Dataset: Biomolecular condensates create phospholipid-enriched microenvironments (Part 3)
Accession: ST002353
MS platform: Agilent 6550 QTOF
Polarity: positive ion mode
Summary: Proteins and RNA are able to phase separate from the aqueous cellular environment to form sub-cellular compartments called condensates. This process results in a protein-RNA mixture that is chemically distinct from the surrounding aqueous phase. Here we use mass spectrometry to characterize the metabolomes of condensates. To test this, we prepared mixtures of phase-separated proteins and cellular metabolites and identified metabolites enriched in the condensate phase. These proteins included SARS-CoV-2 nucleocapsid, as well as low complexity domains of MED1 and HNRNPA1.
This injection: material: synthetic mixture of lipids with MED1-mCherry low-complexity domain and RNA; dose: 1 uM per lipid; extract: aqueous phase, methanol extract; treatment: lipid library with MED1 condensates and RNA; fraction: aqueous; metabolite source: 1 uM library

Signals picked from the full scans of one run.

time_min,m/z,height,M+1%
2.42,452.482,2.5e4,37
2.42,503.457,2.2e4,38
2.42,480.513,2.0e4,-
2.42,517.473,1.4e4,-
2.42,334.274,1.3e4,-
2.42,505.472,1.2e4,-
2.42,344.327,9.9e3,-
2.42,376.340,9.6e3,-
2.42,334.310,9.1e3,-
2.44,424.451,3.5e4,39
2.44,318.280,1.9e4,-
2.44,260.237,1.6e4,-
2.44,292.267,1.3e4,-
2.44,306.279,1.1e4,-
2.44,330.312,9.1e3,-
2.44,348.323,7.9e3,-
2.46,298.310,2.8e4,-
2.46,304.265,2.8e4,-
2.46,306.243,2.5e4,-
2.46,342.372,2.1e4,-
2.46,320.258,2.0e4,-
2.46,182.067,1.7e4,-
2.46,359.315,1.6e4,-
2.46,264.233,1.6e4,-
2.46,232.205,1.2e4,-
2.46,206.155,1.2e4,-
2.46,302.283,1.1e4,-
2.46,356.351,1.0e4,-
2.46,274.252,9.2e3,-
2.46,384.383,8.8e3,-
2.46,370.366,8.3e3,-
2.46,173.093,6.8e3,-
2.46,440.446,6.6e3,-
2.46,398.398,6.1e3,-
2.47,168.011,3.5e4,-
2.47,236.201,2.8e4,-
2.47,290.249,2.7e4,-
2.47,331.283,1.6e4,-
2.47,278.249,1.4e4,-
2.47,342.335,1.2e4,-
